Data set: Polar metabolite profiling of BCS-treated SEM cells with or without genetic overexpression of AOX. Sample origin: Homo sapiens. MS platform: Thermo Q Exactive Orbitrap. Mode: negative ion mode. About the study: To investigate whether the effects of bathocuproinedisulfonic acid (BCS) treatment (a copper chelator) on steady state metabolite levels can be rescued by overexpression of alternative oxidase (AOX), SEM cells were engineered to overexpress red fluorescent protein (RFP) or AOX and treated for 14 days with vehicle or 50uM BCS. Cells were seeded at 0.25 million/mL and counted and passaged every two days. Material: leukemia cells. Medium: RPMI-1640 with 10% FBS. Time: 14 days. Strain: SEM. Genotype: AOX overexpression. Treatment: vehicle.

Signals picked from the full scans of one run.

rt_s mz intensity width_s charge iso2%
382 169.016 8.5e4 7 - -
382 118.030 8.2e4 18 - -
384 558.024 5.6e4 21 - -
384 148.044 3.2e5 15 - -
384 249.149 9.0e4 24 - -
384 182.988 7.8e4 18 - -
384 235.035 7.5e4 5 - -
384 158.998 7.3e4 7 - -
384 152.035 7.2e4 9 - -
384 204.086 5.8e4 9 - -
384 233.981 5.6e4 3 - -
385 145.014 7.2e5 38 - -
385 274.997 2.2e5 33 - -
385 137.036 2.2e5 41 - -
385 699.021 1.5e5 31 - -
385 394.759 8.1e4 16 - -
385 204.013 6.3e4 6 - -
385 173.118 5.7e4 7 - -
387 154.058 7.0e5 19 - -
387 362.969 2.3e5 21 - -
387 199.991 2.2e5 47 - -
387 153.990 9.6e4 9 - -
387 317.043 6.6e4 13 - -
387 134.025 6.4e4 16 - -
388 384.975 3.9e5 48 - -
388 748.980 3.4e5 33 - -
388 577.003 1.3e5 36 - -
388 135.045 8.5e4 25 - -
388 154.995 7.4e4 10 - -
390 362.812 5.7e4 6 - -
390 729.997 3.5e5 34 - -
390 159.103 8.1e4 47 - -
390 244.007 5.4e4 3 - -
391 275.044 1.2e5 51 - -
391 250.145 6.8e4 7 - -
391 143.108 9.4e5 59 - -
391 169.087 1.2e5 75 - -
391 154.003 1.0e5 7 - -
391 395.175 8.5e4 12 - -
391 275.136 8.2e4 12 - -
391 247.026 7.2e4 10 - -
391 193.024 6.5e4 18 - -
391 113.061 6.3e4 14 - -
391 154.047 5.5e4 7 - -
393 352.015 7.5e5 68 - -
393 80.780 3.2e5 36 - -
393 363.017 2.1e5 7 - -
393 108.003 2.0e5 6 - -
393 561.987 1.5e5 33 - -
393 144.111 1.0e5 57 - -
393 139.998 7.8e4 23 - -
393 185.987 7.5e4 15 - -
393 156.001 7.0e4 25 - -
393 297.153 6.2e4 7 - -
393 185.112 5.5e4 14 - -
394 458.902 2.7e5 81 - -
394 770.962 1.7e5 24 - -
394 197.996 1.6e5 14 - -
394 749.983 1.5e5 33 1 -
394 731.007 9.6e4 20 - -
394 216.030 8.0e4 12 - -
394 129.030 7.7e4 33 - -
394 458.981 6.3e4 4 - -
394 228.993 5.6e4 6 - -
396 353.007 4.2e5 67 - -
396 554.008 2.7e5 30 - -
396 425.988 2.5e5 26 - -
396 274.988 1.0e5 8 - -
396 135.971 1.2e5 42 - -
396 159.066 8.9e4 50 - -
396 142.014 5.9e4 23 - -
396 138.015 5.7e4 9 - -
397 213.186 1.2e5 63 - -
397 159.015 6.7e4 20 - -
397 122.006 6.4e4 9 - -
397 154.995 6.2e4 9 - -
399 426.991 6.4e4 9 - -
399 398.968 5.8e4 6 - -
400 553.003 1.3e6 37 - -
400 338.015 2.2e5 62 - -
400 350.004 1.6e5 43 - -
400 264.160 1.6e5 134 - -
400 715.015 1.5e5 40 - -
400 334.996 1.0e5 17 - -
400 736.996 8.7e4 20 - -
400 96.009 8.3e4 17 - -
400 275.134 7.5e4 8 - -
400 400.948 6.2e4 22 - -
400 203.017 5.6e4 8 - -
402 334.975 5.8e4 47 - -
402 83.014 2.0e5 41 - -
402 354.011 1.1e5 14 - -
402 100.012 6.4e4 36 - -
402 117.056 6.3e4 38 - -
403 317.043 6.1e4 8 - -
405 721.002 1.4e5 27 - -
405 197.996 1.3e5 24 - -
405 116.983 7.8e4 29 - -
405 228.205 5.6e4 8 - -
406 121.029 1.1e6 64 - -
406 111.020 5.7e4 15 - -
408 335.038 9.8e4 8 - -
408 182.989 6.8e4 30 - -
408 463.012 6.6e4 20 - -
408 379.015 5.9e4 5 - -
408 163.076 5.7e4 24 - -
409 197.978 1.2e5 33 - -
409 394.987 9.7e4 8 - -
409 385.978 7.7e4 35 - -
411 255.019 7.8e4 23 - -
413 118.041 1.0e5 60 - -
414 395.020 6.2e4 14 - -
414 183.103 1.1e5 75 - -
417 121.029 1.2e6 9 1 -
417 197.978 1.0e5 27 - -
417 390.982 6.8e4 21 - -
417 197.979 6.5e4 12 - -
419 254.015 1.0e6 36 - -
419 236.005 2.6e5 37 - -
419 270.101 1.7e5 55 - -
419 527.043 1.2e5 23 - -
419 394.986 7.3e4 6 - -
419 127.040 6.6e4 30 - -
419 118.014 5.8e4 24 - -
420 509.033 1.0e5 23 - -
420 335.050 5.4e4 24 - -
420 356.999 2.4e5 24 - -
420 366.040 1.4e5 24 - -
420 348.029 1.0e5 15 - -
420 72.993 7.3e4 38 - -
420 113.061 5.8e4 24 - -
422 100.004 7.5e4 27 - -
422 134.025 6.4e4 33 - -
423 111.009 1.1e6 35 - -
423 365.036 9.3e5 24 - -
423 87.009 6.3e5 15 - -
423 108.003 7.5e4 9 - -
425 174.012 5.2e5 27 - -
426 347.026 6.9e5 18 - -
426 226.996 2.6e5 22 - -
426 364.052 1.5e5 15 - -
426 181.012 6.9e4 17 - -
428 201.025 5.4e5 23 - -
428 355.052 5.1e5 6 1 -
428 337.041 1.5e5 5 - -
428 141.017 1.2e5 24 - -
428 209.003 1.1e5 51 - -
428 174.992 1.0e5 17 - -
428 132.982 1.0e5 14 - -
428 217.003 8.3e4 14 - -
428 203.023 6.1e4 20 - -
429 320.062 6.5e5 7 1 -
429 302.052 5.4e5 6 - -
429 121.029 1.2e6 68 - -
429 189.004 5.9e5 44 - -
429 555.003 1.6e5 6 - -
429 595.975 1.4e5 5 - -
429 338.072 1.2e5 4 - -
429 319.078 9.5e4 3 - -
429 446.981 7.1e4 5 - -
429 388.970 6.9e4 6 - -
429 173.118 6.5e4 26 - -
429 576.985 6.4e4 4 - -
430 364.954 3.5e5 3 - -
430 468.965 7.1e4 6 - -
431 752.977 1.2e6 9 - -
431 730.992 9.5e5 6 - -
431 123.999 8.0e5 6 - -
431 386.972 4.7e5 10 1 -
431 323.062 4.5e5 15 1 -
431 291.008 2.9e5 8 - -
431 189.040 2.1e5 12 - -
431 333.046 1.8e5 5 - -
431 368.992 1.6e5 9 - -
431 147.049 1.2e5 9 - -
431 177.092 1.1e5 38 - -
431 206.031 8.0e4 24 - -
431 141.019 7.2e4 9 - -
431 351.960 6.6e4 6 - -
431 442.969 6.3e4 4 - -
431 576.079 6.2e4 4 - -
431 244.007 6.1e4 4 - -
431 154.996 6.0e4 6 - -
431 183.078 5.9e4 6 - -
431 143.035 5.9e4 11 - -
431 169.098 5.6e4 14 - -
431 287.041 5.4e4 6 - -
432 557.019 3.1e5 9 1 -
432 322.996 2.1e5 9 - -
432 365.945 8.7e4 9 - -
432 119.035 1.2e6 10 - -
432 101.024 1.0e6 21 - -
432 120.999 8.5e5 10 - -
432 593.959 6.3e5 8 1 -
432 565.005 5.3e5 6 - -
432 731.995 3.7e5 6 - -
432 753.979 3.7e5 9 - -
432 378.988 3.3e5 8 - -
432 203.020 2.6e5 9 - -
432 91.249 2.4e5 9 - -
432 116.035 2.4e5 15 - -
432 774.959 2.2e5 9 - -
432 249.062 2.1e5 9 - -
432 373.022 1.5e5 17 - -
432 744.989 1.4e5 6 - -
432 130.039 1.4e5 9 - -
432 340.991 1.4e5 8 - -
432 342.982 1.4e5 5 - -
432 533.983 1.3e5 9 - -
432 280.069 1.3e5 9 - -
432 165.067 1.2e5 12 - -
432 564.009 1.1e5 9 - -
432 407.063 1.1e5 3 - -
432 389.016 1.1e5 9 - -
432 273.073 1.0e5 5 - -
432 231.051 9.7e4 12 - -
432 402.946 9.0e4 9 - -
432 389.052 8.8e4 6 - -
432 111.020 8.1e4 17 - -
432 567.005 8.1e4 6 - -
432 429.051 7.9e4 39 - -
432 439.045 6.8e4 3 - -
432 133.050 6.8e4 6 - -
432 103.004 6.8e4 23 - -
432 369.987 6.1e4 5 - -
433 381.969 1.7e5 9 - -
434 116.072 1.1e6 13 - -
434 129.039 8.4e5 10 - -
434 75.009 8.2e5 9 - -
434 177.040 6.1e5 81 - -
434 171.066 2.7e5 13 - -
434 122.007 2.7e5 10 - -
434 110.025 2.0e5 120 - -
434 207.051 1.8e5 15 - -
434 566.008 1.4e5 9 - -
434 201.113 1.3e5 29 - -
434 137.024 1.2e5 50 - -
434 201.981 1.2e5 69 - -
434 131.071 1.1e5 110 - -
434 291.035 8.9e4 6 - -
434 293.997 7.5e4 15 - -
435 364.943 4.4e5 9 - -
435 580.004 6.3e4 12 - -
435 275.013 1.3e6 4 - -
435 586.993 1.3e6 3 1 -
435 409.043 9.1e5 51 - -
435 260.993 7.2e5 3 - -
435 426.937 6.2e5 3 - -
435 275.979 5.3e5 3 - -
435 122.991 4.7e5 6 - -
435 142.015 3.5e5 12 - -
435 363.038 3.5e5 6 - -
435 406.993 3.4e5 7 1 -
435 408.047 2.6e5 16 - -
435 319.048 2.4e5 6 - -
435 782.949 2.4e5 9 - -
435 276.987 2.4e5 3 - -
435 368.983 2.1e5 9 - -
435 127.004 2.0e5 9 - -
435 182.995 2.0e5 25 - -
435 126.020 1.9e5 10 - -
435 379.978 1.8e5 26 - -
435 245.015 1.6e5 4 - -
435 187.025 1.6e5 10 - -
435 425.003 1.6e5 9 - -
435 127.076 1.4e5 63 - -
435 241.035 1.2e5 8 - -
435 407.027 1.2e5 3 - -
435 117.075 1.1e5 6 - -
435 237.487 1.0e5 6 - -
435 173.082 9.9e4 24 - -
435 277.056 9.8e4 6 - -
435 135.045 9.7e4 47 - -
435 155.071 9.6e4 25 - -
435 240.012 9.2e4 5 - -
435 100.012 9.0e4 15 - -
435 288.975 8.8e4 9 - -
435 259.130 8.2e4 6 - -
435 243.023 7.5e4 6 - -
435 113.061 6.2e4 10 - -
436 518.962 3.4e5 9 1 -
436 365.053 1.6e5 10 - -
436 335.060 8.4e4 10 - -
437 152.996 8.5e5 9 - -
437 241.020 7.2e5 8 - -
437 150.002 5.8e5 10 - -
437 197.031 4.7e5 9 - -
437 115.004 4.5e5 10 - -
437 292.011 3.2e5 6 - -
437 294.993 3.1e5 15 - -
437 579.001 2.2e5 10 - -
437 296.476 2.0e5 6 - -
437 334.990 1.5e5 10 - -
437 219.015 1.1e5 24 - -
437 298.003 1.0e5 6 - -
437 217.016 9.8e4 10 - -
437 273.073 7.8e4 3 - -
437 348.996 5.7e4 3 - -
438 277.000 8.0e4 3 - -
438 85.029 1.3e6 39 - -
438 126.905 7.1e5 12 - -
438 112.988 5.8e5 10 - -
438 405.028 4.5e5 7 - -
438 245.039 4.2e5 8 - -
438 187.098 3.8e5 21 - -
438 151.026 2.2e5 7 - -
438 431.095 1.8e5 10 - -
438 274.481 1.4e5 9 - -
438 423.060 1.2e5 42 - -
438 343.029 1.1e5 9 - -
438 209.003 9.8e4 9 - -
438 525.045 9.1e4 9 - -
438 200.174 9.0e4 76 - -
438 507.035 6.8e4 8 - -
438 465.068 6.7e4 7 - -
438 149.045 6.6e4 6 - -
438 118.014 6.4e4 7 - -
438 144.002 6.0e4 6 - -
439 362.993 1.1e6 3 - -
439 380.986 7.0e5 24 - -
439 586.993 5.7e5 4 - -
439 260.993 2.9e5 6 - -
439 426.938 1.8e5 6 - -
439 318.932 1.7e5 10 - -
439 243.031 1.7e5 9 - -
439 410.047 1.3e5 17 - -
439 389.819 6.2e4 6 - -
440 157.123 1.2e6 143 - -
440 94.981 1.1e6 4 - -
440 130.023 1.1e6 12 1 -
440 123.015 5.7e5 9 - -
440 229.986 4.5e5 4 - -
440 367.006 3.6e5 15 - -
440 350.976 2.6e5 4 - -
440 228.012 2.4e5 4 - -
440 136.040 2.1e5 140 - -
440 502.980 1.8e5 7 - -
440 185.155 1.7e5 135 - -
440 123.009 1.4e5 24 - -
440 199.991 1.4e5 7 - -
440 291.025 1.3e5 9 - -
440 387.821 1.3e5 8 - -
440 276.987 1.2e5 4 - -
440 269.248 9.6e4 13 - -
440 378.031 8.6e4 8 - -
440 305.052 8.4e4 12 - -
440 608.975 7.4e4 3 - -
440 246.042 7.2e4 4 - -
440 281.028 6.8e4 7 - -
440 421.002 6.5e4 6 - -
440 244.024 5.6e4 6 - -
441 242.028 1.3e6 7 - -
441 265.056 2.3e5 12 - -
441 319.987 6.2e4 8 - -
441 120.070 9.6e5 13 - -
441 115.076 8.8e5 143 - -
441 124.023 3.2e5 54 - -
441 106.996 1.7e5 13 - -
441 183.988 1.2e5 25 - -
441 129.025 1.1e5 6 - -
441 303.044 9.5e4 17 - -
441 166.015 8.5e4 7 - -
441 139.998 7.6e4 7 - -
441 382.983 7.1e4 12 - -
441 172.142 6.7e4 10 - -
441 241.145 6.6e4 15 - -
441 291.160 5.8e4 10 - -
441 111.020 5.8e4 12 - -
441 191.032 5.5e4 6 - -
443 143.108 1.1e6 28 - -
443 138.002 1.1e6 27 - -
443 170.008 1.2e5 12 - -
443 215.020 1.2e5 9 - -
443 122.033 7.9e4 47 - -
443 371.974 6.7e4 3 - -
443 228.996 6.4e4 4 - -
443 368.010 6.3e4 10 - -
443 402.107 5.6e4 4 - -
443 387.018 5.4e4 7 - -
444 115.059 2.7e5 12 - -
444 151.061 2.7e5 13 - -
444 182.999 1.5e5 22 - -
444 113.024 1.1e5 53 - -
444 423.039 1.1e5 15 - -
445 276.987 2.1e5 3 - -
445 335.059 6.4e4 6 - -
446 275.979 9.4e5 3 - -
446 273.976 9.0e5 3 - -
446 110.991 8.9e5 6 - -
446 228.012 6.0e5 3 - -
446 586.992 5.2e5 3 - -
446 362.993 4.1e5 3 1 -
446 275.013 3.3e5 3 - -
446 352.971 3.2e5 4 - -
446 426.937 3.1e5 3 - -
446 168.008 2.5e5 39 - -
446 197.977 1.9e5 9 - -
446 164.989 1.9e5 24 - -
446 416.947 1.8e5 3 - -
446 74.991 1.8e5 48 - -
